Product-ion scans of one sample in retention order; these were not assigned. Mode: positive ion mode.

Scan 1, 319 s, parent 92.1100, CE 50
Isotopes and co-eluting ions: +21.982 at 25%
47.0532 999
52.1340 290
60.4167 278
61.4580 286
64.3655 240
65.1455 360
74.2372 286
92.1103 827

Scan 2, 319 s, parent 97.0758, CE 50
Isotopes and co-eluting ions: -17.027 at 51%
45.3263 121
97.0760 999

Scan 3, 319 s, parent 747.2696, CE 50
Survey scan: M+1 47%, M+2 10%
468.1077 60
482.1190 77
483.1295 177
497.1396 446
498.1499 650
557.1635 860
616.1754 999

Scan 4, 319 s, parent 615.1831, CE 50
247.1558 97
279.1349 98
427.9135 110
495.1479 123
496.1493 476
497.1550 699
498.1520 237
556.1723 839
574.9188 107
615.1873 999

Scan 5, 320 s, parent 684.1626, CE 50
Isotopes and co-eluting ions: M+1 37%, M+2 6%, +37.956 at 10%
73.0468 450
109.0876 399
224.7922 423
259.1539 455
390.9950 405
392.8353 419
521.1451 999
591.0908 467
594.1634 527

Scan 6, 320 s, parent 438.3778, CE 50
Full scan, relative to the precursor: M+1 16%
69.9671 940
72.7289 850
89.0599 911
92.0559 898
125.5048 999

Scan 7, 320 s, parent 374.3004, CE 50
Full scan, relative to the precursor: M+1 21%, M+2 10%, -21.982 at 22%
63.7641 762
79.5976 749
91.3086 692
95.9537 795
122.4062 739
263.5038 999

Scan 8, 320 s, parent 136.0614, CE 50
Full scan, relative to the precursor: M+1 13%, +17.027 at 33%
136.0617 999

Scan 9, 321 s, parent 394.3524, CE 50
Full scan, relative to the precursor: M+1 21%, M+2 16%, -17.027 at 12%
112.9998 675
137.8167 751
180.0859 700
321.7017 735
394.3494 999

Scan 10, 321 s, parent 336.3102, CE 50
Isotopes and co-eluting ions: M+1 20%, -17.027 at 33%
58.2974 879
94.5868 832
96.3445 762
201.0809 772
228.4225 999
313.1991 870

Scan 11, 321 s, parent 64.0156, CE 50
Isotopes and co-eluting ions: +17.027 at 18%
40.9993 974
47.5969 900
48.5263 929
50.1316 878
51.0378 999
51.7070 850
51.9145 878
54.7275 847
56.8095 874
59.3000 816

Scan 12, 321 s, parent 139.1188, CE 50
44.0487 22
47.0531 92
74.0866 142
92.1101 999
139.1225 81

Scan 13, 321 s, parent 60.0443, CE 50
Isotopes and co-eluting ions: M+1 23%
42.0337 15
43.0178 346
60.0443 999

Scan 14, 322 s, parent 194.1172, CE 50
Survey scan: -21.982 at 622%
58.0652 332
64.0960 275
135.0442 999
194.1171 786

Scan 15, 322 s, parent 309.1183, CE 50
58.8645 234
59.0492 358
61.3000 285
70.3682 269
114.6799 313
122.0715 999
206.7306 302
302.1446 299

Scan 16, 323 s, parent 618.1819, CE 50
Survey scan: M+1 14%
93.8721 105
118.1575 113
200.1700 108
273.3404 111
499.1506 274
500.1423 376
501.1434 999
540.6837 108
559.1663 124
560.1568 617

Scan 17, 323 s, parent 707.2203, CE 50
89.0136 484
111.8692 543
126.0931 493
391.0563 568
617.1777 999

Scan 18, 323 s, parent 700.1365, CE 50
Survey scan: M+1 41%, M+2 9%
117.8184 898
146.8913 872
154.7493 882
194.1845 892
258.6099 999
590.5682 910

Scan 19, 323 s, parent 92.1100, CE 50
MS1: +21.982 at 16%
44.0485 429
47.0531 899
74.0866 700
88.9181 147
92.1103 999

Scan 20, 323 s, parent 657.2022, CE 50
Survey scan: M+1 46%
87.2098 836
87.5519 999
123.6426 874

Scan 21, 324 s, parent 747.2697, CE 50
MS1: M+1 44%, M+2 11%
468.1012 25
482.1198 43
483.1266 130
497.1420 381
498.1497 584
557.0499 24
557.1631 750
579.3799 22
613.7169 20
616.1754 999

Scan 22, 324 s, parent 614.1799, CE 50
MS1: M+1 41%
124.1358 40
268.0409 36
466.1110 45
481.1323 152
495.1468 496
496.1543 939
555.1662 885
614.1797 999

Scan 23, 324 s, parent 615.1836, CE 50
106.1105 108
141.0124 114
290.9852 121
482.1299 121
495.1466 106
496.1492 591
497.1551 636
498.1487 174
556.1683 791
615.1843 999

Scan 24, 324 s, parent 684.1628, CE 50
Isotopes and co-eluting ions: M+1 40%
87.0358 450
159.1430 423
259.0570 501
521.1398 999
524.4031 491
648.8143 458

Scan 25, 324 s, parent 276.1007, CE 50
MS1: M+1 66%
56.7342 327
61.7571 329
141.0120 498
196.2849 336
200.0857 999
239.4263 384

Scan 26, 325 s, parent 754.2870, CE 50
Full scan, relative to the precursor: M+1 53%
91.1159 207
387.3834 212
497.1398 392
498.1538 477
557.1620 775
569.1306 231
616.1724 999
732.7847 213

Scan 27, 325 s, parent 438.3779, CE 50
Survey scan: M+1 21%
89.0597 999
274.8000 870
316.9688 717
359.3200 841

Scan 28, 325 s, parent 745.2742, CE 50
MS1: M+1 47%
107.0388 318
132.0835 261
496.1529 926
555.1699 708
614.1794 999

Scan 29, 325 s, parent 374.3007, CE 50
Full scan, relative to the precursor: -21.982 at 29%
108.5328 951
132.3902 935
155.4356 948
199.9633 999

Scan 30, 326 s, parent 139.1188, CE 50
44.0485 22
47.0531 98
74.0866 169
92.1101 999
139.1217 51

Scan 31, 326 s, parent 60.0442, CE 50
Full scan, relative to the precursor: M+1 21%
42.0337 11
43.0178 350
60.0443 999

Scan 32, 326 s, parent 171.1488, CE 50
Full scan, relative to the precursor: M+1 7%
43.9162 221
46.0289 265
46.0651 999
55.0543 400
57.0701 266
71.0162 248
72.0444 889
83.0855 356
89.0711 639
171.1506 539

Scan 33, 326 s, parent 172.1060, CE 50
58.0651 792
67.0542 999
82.1092 291
109.1010 365
126.1012 942

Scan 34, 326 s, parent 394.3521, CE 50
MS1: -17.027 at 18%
65.2790 992
73.9424 912
76.6286 983
82.1024 841
90.1860 898
109.2863 834
132.2752 999

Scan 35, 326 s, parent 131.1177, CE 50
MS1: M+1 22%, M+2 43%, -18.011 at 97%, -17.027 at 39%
44.0494 105
69.0699 99
86.0963 999
120.9227 26
131.1175 175

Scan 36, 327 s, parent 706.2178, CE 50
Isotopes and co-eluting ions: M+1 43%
306.0865 309
377.0261 305
498.1512 585
557.1589 518
616.1785 999

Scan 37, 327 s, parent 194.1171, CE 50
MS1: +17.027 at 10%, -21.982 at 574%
58.0651 398
83.9658 296
135.0441 999
194.1176 904

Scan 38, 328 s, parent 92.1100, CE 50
44.0486 213
47.0530 656
61.0642 74
74.0866 472
88.9099 63
92.1101 999

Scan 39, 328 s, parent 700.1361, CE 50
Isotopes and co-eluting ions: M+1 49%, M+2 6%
107.2569 999
142.0387 939

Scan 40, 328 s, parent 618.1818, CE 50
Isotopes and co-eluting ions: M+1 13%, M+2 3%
124.9216 97
485.1125 95
499.1497 137
500.1449 353
501.1388 999
560.1576 555

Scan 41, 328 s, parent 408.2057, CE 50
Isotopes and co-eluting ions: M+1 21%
92.9839 401
122.0716 999
144.1023 544
216.8740 360
255.0820 353
322.0549 306

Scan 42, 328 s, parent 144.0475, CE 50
58.0650 999
84.0806 742
102.0547 124

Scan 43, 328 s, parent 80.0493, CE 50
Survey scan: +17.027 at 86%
56.4081 177
80.0493 999

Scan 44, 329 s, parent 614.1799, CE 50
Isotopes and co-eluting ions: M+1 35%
466.1119 81
480.1239 89
481.1316 140
495.1463 501
495.2212 47
496.1544 868
496.2414 67
555.1667 730
594.4822 39
614.1808 999

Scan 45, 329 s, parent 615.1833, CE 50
88.0592 135
110.0264 101
149.0603 107
481.1310 141
496.1544 611
497.1560 741
556.1703 824
557.1643 155
603.0416 113
615.1830 999

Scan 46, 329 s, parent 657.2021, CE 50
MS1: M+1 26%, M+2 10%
78.3292 885
94.4312 734
94.9702 999
163.0352 803
199.5798 770
291.4394 783
383.7087 883

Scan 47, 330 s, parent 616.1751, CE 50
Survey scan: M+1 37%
467.0945 27
468.1018 53
481.1107 36
482.1184 88
483.1259 169
496.1342 47
497.1416 556
498.1494 859
557.1625 808
616.1755 999

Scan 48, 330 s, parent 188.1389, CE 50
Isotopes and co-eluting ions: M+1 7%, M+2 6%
60.2020 961
63.2588 911
120.2648 994
140.2870 999

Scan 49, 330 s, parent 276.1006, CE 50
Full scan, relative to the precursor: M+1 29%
58.0650 299
100.4010 245
141.0114 551
200.0852 999

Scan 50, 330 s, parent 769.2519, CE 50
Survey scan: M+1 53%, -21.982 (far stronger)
89.6916 410
521.1416 999
594.1698 913
688.9095 480

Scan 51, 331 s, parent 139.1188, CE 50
47.0532 84
74.0866 146
92.1101 999
139.1203 46

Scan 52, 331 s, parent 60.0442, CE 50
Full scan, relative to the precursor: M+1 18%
42.0338 16
43.0178 350
60.0443 999

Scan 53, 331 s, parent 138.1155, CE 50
59.0737 106
73.0831 196
91.1067 999
91.1131 227
92.1104 475

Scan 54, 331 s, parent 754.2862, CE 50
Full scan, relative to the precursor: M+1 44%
121.9767 139
187.8521 138
310.3344 151
497.1451 278
498.1501 436
557.1636 657
616.1738 999

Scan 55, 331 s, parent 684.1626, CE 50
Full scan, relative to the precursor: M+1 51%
73.0469 940
125.9489 897
193.1644 920
313.3463 999
597.1657 956

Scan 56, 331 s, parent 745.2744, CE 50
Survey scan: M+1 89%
495.1487 619
496.1536 459
555.1707 714
614.1826 999

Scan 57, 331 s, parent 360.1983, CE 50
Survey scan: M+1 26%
62.3778 324
81.7816 323
91.0544 999
94.8547 296
331.4557 287

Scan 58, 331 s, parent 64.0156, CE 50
43.4807 866
45.8235 999
46.6919 858

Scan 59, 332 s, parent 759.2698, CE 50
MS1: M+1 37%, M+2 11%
483.1257 86
497.1422 269
498.1487 481
557.1622 697
558.1528 32
616.1765 999

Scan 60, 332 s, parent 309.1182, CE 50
59.0491 481
81.0447 291
122.0714 999
166.0838 321
178.9678 257
184.0980 261
188.0540 398

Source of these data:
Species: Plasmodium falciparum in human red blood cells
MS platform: Thermo Orbitrap Exploris 240
Sample: health: infected; time: 12 h; treatment: vehicle (DMSO); strain: PfD7-GFP; material: red blood cells; chromatography: HILIC; Atlantis Premier BEH Z-HILIC (100 x 2.1mm, 1.7um)
Project: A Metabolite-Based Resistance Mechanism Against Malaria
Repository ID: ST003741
